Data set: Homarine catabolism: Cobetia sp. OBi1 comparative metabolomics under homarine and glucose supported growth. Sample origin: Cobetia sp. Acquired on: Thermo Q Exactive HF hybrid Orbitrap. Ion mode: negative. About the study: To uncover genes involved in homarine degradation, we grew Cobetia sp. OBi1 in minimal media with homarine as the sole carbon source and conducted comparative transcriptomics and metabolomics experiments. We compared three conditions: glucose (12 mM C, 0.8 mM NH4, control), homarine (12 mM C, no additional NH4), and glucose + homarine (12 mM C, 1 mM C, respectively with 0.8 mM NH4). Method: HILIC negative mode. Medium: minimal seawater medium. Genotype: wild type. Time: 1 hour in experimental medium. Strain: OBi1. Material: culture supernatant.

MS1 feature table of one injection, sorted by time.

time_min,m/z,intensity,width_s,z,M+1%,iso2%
10.23,160.062,7.5e4,19,-,-,-
10.23,211.074,6.6e4,7,-,-,-
10.25,123.056,4.1e5,21,-,-,-
10.25,150.067,4.0e5,7,-,-,-
10.25,147.067,3.4e5,7,-,-,-
10.25,90.009,3.4e5,8,-,-,-
10.25,110.035,2.8e5,7,-,-,-
10.25,108.019,2.6e5,8,-,-,-
10.25,93.008,2.4e5,9,-,-,-
10.25,190.073,2.4e5,7,-,-,-
10.25,146.072,2.2e5,4,-,-,-
10.25,149.046,2.1e5,11,-,-,-
10.25,198.079,2.1e5,21,-,-,-
10.25,202.073,2.0e5,13,-,-,-
10.25,116.025,1.9e5,8,-,-,-
10.25,173.083,1.9e5,7,-,-,-
10.25,125.035,1.9e5,8,-,-,-
10.25,210.079,1.8e5,7,-,-,-
10.25,121.040,1.8e5,9,-,-,-
10.25,203.093,1.4e5,17,-,-,-
10.25,191.094,1.3e5,9,-,-,-
10.25,115.039,1.0e5,13,-,-,-
10.25,156.056,1.0e5,22,-,-,-
10.25,120.019,9.7e4,7,-,-,-
10.25,76.987,9.7e4,23,-,-,-
10.25,119.061,9.5e4,25,-,-,-
10.25,150.030,8.9e4,10,-,-,-
10.25,158.072,8.8e4,9,-,-,-
10.25,162.078,8.7e4,15,-,-,-
10.25,84.019,8.7e4,21,-,-,-
10.25,76.003,8.1e4,7,-,-,-
10.25,135.030,7.1e4,19,-,-,-
10.27,116.934,7.4e4,7,-,-,-
10.27,82.960,5.6e4,9,-,-,-
10.30,123.019,8.1e4,28,-,-,-
10.31,61.027,7.6e4,51,-,-,-
10.31,200.997,6.3e4,46,-,-,-
10.33,257.013,3.2e5,14,-,-,-
10.33,415.029,6.8e4,8,-,-,-
10.34,95.975,2.4e5,39,-,-,-
10.36,216.089,1.3e5,11,-,-,-
10.36,239.105,8.2e4,9,-,-,-
10.36,154.062,7.1e4,19,-,-,-
10.36,204.089,6.3e4,21,-,-,-
10.36,166.957,5.6e4,9,-,-,-
10.38,168.050,6.5e4,8,-,-,-
10.39,148.112,8.2e4,168,-,-,-
10.39,224.930,7.1e4,7,-,-,-
10.39,61.036,5.6e4,10,-,-,-
10.39,191.057,5.2e4,9,-,-,-
10.44,111.055,3.3e5,16,-,-,-
10.44,107.024,3.2e5,6,-,-,-
10.44,108.019,2.9e5,4,-,-,-
10.44,69.008,1.4e5,9,-,-,-
10.44,139.051,9.2e4,30,-,-,-
10.44,84.019,8.1e4,11,-,-,-
10.47,61.001,3.2e5,20,-,-,-
10.47,152.035,1.1e5,19,-,-,-
10.47,332.885,9.1e4,45,-,-,-
10.47,227.058,9.0e4,30,-,-,-
10.47,337.907,8.2e4,29,-,-,-
10.47,195.939,6.2e4,12,-,-,-
10.49,406.903,1.5e5,31,-,-,-
10.49,567.013,7.4e4,22,-,-,-
10.49,203.997,6.3e4,10,-,-,-
10.49,166.050,5.4e4,16,-,-,-
10.50,194.940,4.1e5,148,-,-,-
10.50,155.059,3.3e5,33,-,-,-
10.50,248.080,1.0e5,20,-,-,-
10.50,164.035,6.2e4,9,-,-,-
10.52,164.083,7.0e4,9,-,-,-
10.52,414.877,6.0e4,11,-,-,-
10.53,108.056,1.1e5,13,-,-,-
10.53,161.083,1.1e5,22,-,-,-
10.53,100.003,7.2e4,28,-,-,-
10.53,93.020,5.6e4,10,-,-,-
10.53,221.154,5.0e4,10,-,-,-
10.56,490.037,8.1e4,33,-,-,-
10.56,123.472,5.4e4,31,-,-,-
10.58,134.972,8.4e4,61,-,-,-
10.58,114.935,7.7e4,8,-,-,-
10.58,216.922,6.9e4,18,-,-,-
10.58,358.882,5.0e4,25,-,-,-
10.61,61.017,9.8e4,13,-,-,-
10.63,157.051,4.4e5,6,-,-,-
10.63,90.009,2.7e5,6,-,-,-
10.63,144.056,2.4e5,6,-,-,-
10.63,133.040,1.7e5,7,-,-,-
10.63,89.013,1.5e5,6,-,-,-
10.63,119.024,1.5e5,4,-,-,-
10.63,119.061,1.4e5,7,-,-,-
10.63,183.067,1.2e5,12,-,-,-
10.63,228.089,1.1e5,12,-,-,-
10.63,174.078,1.0e5,11,-,-,-
10.63,196.063,9.3e4,8,-,-,-
10.63,152.046,8.9e4,15,-,-,-
10.63,201.078,8.9e4,8,-,-,-
10.63,164.046,8.6e4,12,-,-,-
10.63,191.094,8.6e4,7,-,-,-
10.63,135.067,7.6e4,8,-,-,-
10.63,162.078,6.8e4,7,-,-,-
10.63,239.141,6.8e4,14,-,-,-
10.64,336.328,9.3e4,23,-,-,-
10.64,253.087,6.6e4,7,-,-,-
10.64,129.030,6.3e4,21,-,-,-
10.66,293.892,1.1e5,43,-,-,-
10.67,145.061,2.5e5,8,-,-,-
10.67,413.054,1.0e5,46,-,-,-
10.67,63.991,8.4e4,8,-,-,-
10.67,146.024,7.5e4,58,-,-,-
10.69,91.058,2.1e5,10,-,-,-
10.70,71.013,7.7e4,47,-,-,-
10.72,133.991,5.6e4,6,-,-,-
10.73,155.946,3.3e5,170,1,19,-
10.73,136.936,8.1e4,20,-,-,-
10.73,212.017,8.0e4,13,-,-,-
10.73,114.935,6.6e4,8,-,-,-
10.73,139.975,6.3e4,12,-,-,-
10.73,158.016,5.7e4,8,-,-,-
10.73,92.033,5.6e4,19,-,-,-
10.76,95.984,6.6e4,6,-,-,-
10.76,205.073,5.9e4,11,-,-,-
10.78,173.046,1.8e5,19,-,-,-
10.78,161.083,1.2e5,16,-,-,-
10.78,110.043,8.9e4,38,-,-,-
10.78,166.062,8.3e4,23,-,-,-
10.78,117.091,6.1e4,7,-,-,-
10.78,177.041,6.0e4,10,-,-,-
10.78,174.067,6.0e4,27,-,-,-
10.80,136.051,3.8e5,9,-,-,-
10.80,131.036,3.8e5,7,-,-,-
10.80,171.067,3.6e5,9,-,-,-
10.80,122.035,2.5e5,14,-,-,-
10.80,124.051,2.4e5,9,-,-,-
10.80,350.045,1.5e5,18,-,-,-
10.80,127.050,9.5e4,14,-,-,-
10.80,184.063,8.9e4,6,-,-,-
10.80,156.056,8.5e4,14,-,-,-
10.80,212.132,8.0e4,19,-,-,-
10.80,61.036,7.9e4,6,-,-,-
10.80,191.057,7.9e4,31,-,-,-
10.80,89.013,6.8e4,4,-,-,-
10.80,567.013,5.8e4,14,-,-,-
10.80,162.078,5.6e4,6,-,-,-
10.80,114.935,5.6e4,16,-,-,-
10.81,145.061,4.4e5,15,-,-,-
10.81,172.062,1.5e5,25,-,-,-
10.81,160.051,1.5e5,9,-,-,-
10.81,146.035,1.3e5,6,-,-,-
10.81,116.025,1.2e5,14,-,-,-
10.81,135.056,1.1e5,38,-,-,-
10.81,210.079,1.1e5,7,-,-,-
10.81,201.078,9.8e4,11,-,-,-
10.81,228.089,8.0e4,7,-,-,-
10.81,319.028,8.0e4,10,-,-,-
10.81,200.058,7.1e4,9,-,-,-
10.81,243.100,6.1e4,6,-,-,-
10.81,188.093,5.4e4,8,-,-,-
10.81,178.062,5.2e4,12,-,-,-
10.83,373.024,2.4e5,19,-,-,-
10.83,82.960,5.8e4,10,-,-,-
10.83,159.030,5.0e4,6,-,-,-
10.84,158.047,1.0e5,20,-,-,-
10.84,152.046,7.9e4,6,-,-,-
10.84,98.035,7.6e4,13,-,-,-
10.84,160.062,7.6e4,6,-,-,-
10.84,196.063,7.0e4,20,-,-,-
10.84,84.019,6.8e4,14,-,-,-
10.84,227.202,5.7e4,30,-,-,-
10.84,139.051,5.6e4,18,-,-,-
10.86,230.021,1.2e5,27,-,-,-
10.86,525.008,8.5e4,16,-,-,-
10.86,111.937,5.5e4,22,-,-,-
10.87,135.067,7.9e4,13,-,-,-
10.87,231.014,6.2e4,18,-,-,-
10.89,76.003,6.9e4,10,-,-,-
10.92,429.019,1.4e5,15,-,-,-
10.92,395.006,9.5e4,16,-,-,-
10.93,129.055,8.5e4,78,-,-,-
10.93,158.016,5.1e4,12,-,-,-
10.95,133.051,3.2e5,8,-,-,-
10.95,89.013,1.1e5,9,-,-,-
10.95,191.094,6.3e4,24,-,-,-
10.97,114.004,1.1e5,18,-,-,-
10.97,61.036,8.5e4,5,-,-,-
10.97,100.003,7.4e4,15,-,-,-
11.00,160.062,9.2e4,7,-,-,-
11.00,152.046,8.3e4,20,-,-,-
11.00,120.019,5.4e4,6,-,-,-
11.00,150.030,5.2e4,6,-,-,-
11.01,96.969,7.5e4,8,-,-,-
11.01,93.017,6.0e4,34,-,-,-
11.03,228.089,9.2e4,12,-,-,-
11.03,203.094,8.0e4,18,-,-,-
11.03,402.984,6.6e4,19,-,-,-
11.03,188.093,6.4e4,6,-,-,-
11.03,142.040,6.1e4,7,-,-,-
11.04,211.282,8.3e4,143,-,-,-
11.04,63.991,5.7e4,9,-,-,-
11.04,328.926,4.9e4,26,-,-,-
11.06,227.599,1.1e5,19,-,-,-
11.06,337.907,8.9e4,46,-,-,-
11.06,188.057,5.2e4,10,-,-,-
11.07,114.935,6.5e4,12,-,-,-
11.07,166.957,5.8e4,12,-,-,-
11.09,215.068,1.6e5,17,-,-,-
11.09,299.067,6.9e4,19,-,-,-
11.09,159.011,6.2e4,10,-,-,-
11.10,239.140,8.0e4,15,-,-,-
11.10,332.885,7.3e4,16,-,-,-
11.10,222.915,6.4e4,18,-,-,-
11.10,156.951,5.0e4,22,-,-,-
11.12,71.013,7.6e4,27,-,-,-
11.12,221.155,5.7e4,9,-,-,-
11.12,158.065,5.6e4,8,-,-,-
11.12,181.014,5.5e4,5,-,-,-
11.14,61.017,8.5e4,31,-,-,-
11.14,172.007,6.4e4,18,-,-,-
11.14,82.960,5.1e4,13,-,-,-
11.15,61.001,1.7e5,6,-,-,-
11.15,69.008,1.3e5,12,-,-,-
11.15,134.072,1.1e5,18,-,-,-
11.15,96.008,1.1e5,14,-,-,-
11.15,84.019,7.2e4,14,-,-,-
11.15,114.935,6.0e4,8,-,-,-
11.17,174.962,1.6e5,178,-,-,-
11.17,234.933,1.4e5,16,-,-,-
11.17,354.867,5.4e4,15,-,-,-
11.18,216.922,5.7e4,7,-,-,-
11.18,103.998,5.2e4,12,-,-,-
11.21,294.889,7.6e4,23,-,-,-
11.21,248.080,7.3e4,13,-,-,-
11.21,358.882,6.4e4,12,-,-,-
11.21,142.040,5.9e4,7,-,-,-
11.23,175.062,2.0e5,9,-,-,-
11.23,104.034,9.9e4,15,-,-,-
11.23,210.079,9.1e4,20,-,-,-
11.23,94.029,7.9e4,23,-,-,-
11.23,150.030,5.5e4,12,-,-,-
11.24,186.078,2.3e5,10,-,-,-
11.24,144.056,2.2e5,7,-,-,-
11.24,202.073,1.4e5,12,-,-,-
11.24,230.105,7.6e4,7,-,-,-
11.24,174.078,7.5e4,7,-,-,-
11.24,164.046,7.1e4,32,-,-,-
11.24,108.039,7.0e4,7,-,-,-
11.26,61.036,8.3e4,7,-,-,-
11.27,89.013,8.7e4,14,-,-,-
11.27,123.470,5.3e4,10,-,-,-
11.29,315.082,1.0e5,12,-,-,-
11.29,227.602,9.7e4,20,-,-,-
11.29,76.003,8.7e4,7,-,-,-
11.29,191.056,7.9e4,19,-,-,-
11.29,76.987,7.9e4,7,-,-,-
11.29,202.003,6.1e4,9,-,-,-
11.31,168.027,4.2e5,18,-,-,-
11.31,68.013,4.2e5,9,-,-,-
11.31,136.051,4.0e5,9,-,-,-
11.31,122.035,3.4e5,9,-,-,-
11.31,107.043,2.9e5,9,-,-,-
11.31,66.009,2.6e5,7,-,-,-
11.31,65.997,2.3e5,4,-,-,-
11.31,107.024,2.3e5,9,-,-,-
11.31,138.067,1.8e5,9,-,-,-
11.31,99.019,1.7e5,8,-,-,-
11.31,173.083,1.6e5,3,-,-,-
11.31,160.051,1.1e5,7,-,-,-
11.31,201.078,1.1e5,12,-,-,-
11.31,164.082,9.9e4,28,-,-,-
11.31,138.030,8.0e4,14,-,-,-
11.31,273.993,7.3e4,8,-,-,-
11.31,112.039,6.9e4,21,-,-,-
11.31,98.035,6.4e4,6,-,-,-
11.31,139.051,5.9e4,19,-,-,-
11.32,242.997,1.6e5,25,-,-,-
11.32,341.994,9.2e4,19,-,-,-
11.32,114.935,7.0e4,12,-,-,-
11.34,406.127,8.3e4,13,-,-,-
11.34,239.140,7.3e4,21,-,-,-
11.34,475.967,5.7e4,4,-,-,-
11.35,397.989,2.3e5,9,-,-,-
11.37,320.012,3.1e5,14,-,-,-
11.37,337.064,6.5e4,11,-,-,-
11.38,336.328,6.9e4,33,-,-,-
11.38,200.997,5.7e4,13,-,-,-
11.40,208.020,1.2e5,18,-,-,-
11.40,363.976,7.7e4,13,-,-,-
11.40,184.002,5.6e4,16,-,-,-
11.40,221.155,5.5e4,8,-,-,-
11.40,159.011,4.9e4,8,-,-,-
11.43,114.935,6.9e4,18,-,-,-
11.44,82.960,7.0e4,32,-,-,-
11.44,176.929,6.2e4,5,-,-,-
11.46,108.039,6.2e4,10,-,-,-
11.48,234.922,1.6e5,55,-,-,-
11.48,228.982,7.2e4,12,-,-,-
11.49,156.951,6.0e4,9,-,-,-
11.49,276.932,5.2e4,12,-,-,-
11.51,214.080,2.9e5,128,-,-,-
11.51,212.132,8.2e4,10,-,-,-
11.51,198.954,6.1e4,14,-,-,-
11.51,299.066,5.2e4,10,-,-,-
11.52,131.036,3.9e5,4,-,-,-
11.52,122.035,2.3e5,10,-,-,-
11.52,144.056,1.8e5,7,-,-,-
11.52,216.089,1.4e5,5,-,-,-
11.52,133.040,1.0e5,11,-,-,-
11.52,135.056,7.8e4,6,-,-,-
11.52,156.056,7.4e4,11,-,-,-
11.52,200.094,7.2e4,5,-,-,-
11.52,123.019,6.8e4,10,-,-,-
11.52,159.030,6.7e4,35,-,-,-
11.54,233.924,2.6e5,34,-,-,-
11.54,341.110,2.0e5,20,-,-,-
11.54,227.598,9.3e4,42,-,-,-
11.54,136.936,8.8e4,20,-,-,-
11.54,391.909,8.2e4,21,-,-,-
11.55,161.045,3.4e5,20,-,-,-
11.55,216.922,6.4e4,14,-,-,-
11.55,332.885,6.2e4,8,-,-,-
11.57,157.011,1.1e5,46,-,-,-
11.57,184.938,6.0e4,23,-,-,-
11.58,222.915,7.9e4,10,-,-,-
11.60,343.996,1.1e5,20,-,-,-
11.60,200.997,1.0e5,95,-,-,-
11.62,313.932,3.2e5,223,-,-,-
11.63,212.017,8.6e4,10,-,-,-
11.63,294.889,8.2e4,38,-,-,-
11.63,61.036,6.2e4,13,-,-,-
11.65,130.040,4.1e5,9,-,-,-
11.65,107.043,3.8e5,19,-,-,-
11.65,157.051,3.6e5,19,-,-,-
11.65,186.078,2.8e5,18,-,-,-
11.65,146.035,1.3e5,17,-,-,-
11.65,133.059,9.7e4,7,-,-,-
11.65,61.027,8.9e4,85,-,-,-
11.65,283.638,7.3e4,540,-,-,-
11.65,93.018,6.1e4,35,-,-,-
11.65,195.939,5.2e4,10,-,-,-
11.66,147.067,2.1e5,19,-,-,-
11.66,184.063,1.1e5,13,-,-,-
11.66,134.071,1.1e5,7,-,-,-
11.66,135.067,8.4e4,33,-,-,-
11.66,112.039,5.8e4,31,-,-,-
11.66,158.016,5.8e4,13,-,-,-
11.68,132.029,4.1e5,18,-,-,-
11.68,200.986,2.5e5,19,-,-,-
11.70,214.081,2.9e5,11,-,-,-
11.70,92.050,2.7e5,79,-,-,-
11.70,200.094,1.1e5,10,-,-,-
11.70,139.051,9.6e4,9,-,-,-
11.70,156.056,9.0e4,15,-,-,-
11.70,158.047,9.0e4,5,-,-,-
11.70,127.050,9.0e4,20,-,-,-
11.70,161.083,8.2e4,27,-,-,-
11.70,202.018,8.0e4,24,-,-,-
11.70,248.080,7.4e4,10,-,-,-
11.70,276.932,7.2e4,9,-,-,-
11.70,193.073,5.7e4,16,-,-,-
11.73,66.009,3.9e5,12,-,-,-
11.73,122.035,3.5e5,14,-,-,-
11.73,111.055,3.3e5,24,-,-,-
11.73,110.035,3.2e5,23,-,-,-
11.73,95.024,3.2e5,19,-,-,-
11.73,65.997,3.0e5,7,-,-,-
11.73,124.051,3.0e5,18,-,-,-
11.73,99.019,2.8e5,25,-,-,-
11.73,107.024,2.7e5,10,-,-,-
11.73,162.067,2.6e5,19,-,-,-
11.73,138.067,2.6e5,11,-,-,-
11.73,93.008,2.3e5,8,-,-,-
11.73,96.984,2.2e5,423,-,-,-
11.73,108.019,2.1e5,10,-,-,-
11.73,149.046,1.9e5,19,-,-,-
11.73,125.035,1.8e5,9,-,-,-
11.73,69.008,1.7e5,41,-,-,-
11.73,172.062,1.7e5,8,-,-,-
11.73,76.003,1.6e5,5,-,-,-
11.73,76.987,1.6e5,17,-,-,-
11.73,121.040,1.5e5,18,-,-,-
11.73,111.019,1.3e5,33,-,-,-
11.73,166.062,1.2e5,29,-,-,-
11.73,104.024,1.1e5,19,-,-,-
11.73,150.030,1.1e5,15,-,-,-
11.73,140.046,1.0e5,31,-,-,-
11.73,138.030,9.6e4,38,-,-,-
11.73,84.019,9.5e4,20,-,-,-
11.73,191.057,9.3e4,13,-,-,-
11.73,185.083,9.2e4,32,-,-,-
11.73,72.992,9.1e4,53,-,-,-
11.73,123.019,9.1e4,16,-,-,-
11.73,191.094,8.8e4,18,-,-,-
11.73,414.877,8.8e4,61,-,-,-
11.73,88.039,7.5e4,16,-,-,-
11.74,210.932,6.6e4,10,-,-,-
11.74,314.931,5.9e4,16,-,-,-
11.74,93.020,5.2e4,7,-,-,-
11.76,143.071,5.5e4,7,-,-,-
11.79,156.943,2.5e5,155,-,-,-
11.79,189.078,1.9e5,18,-,-,-
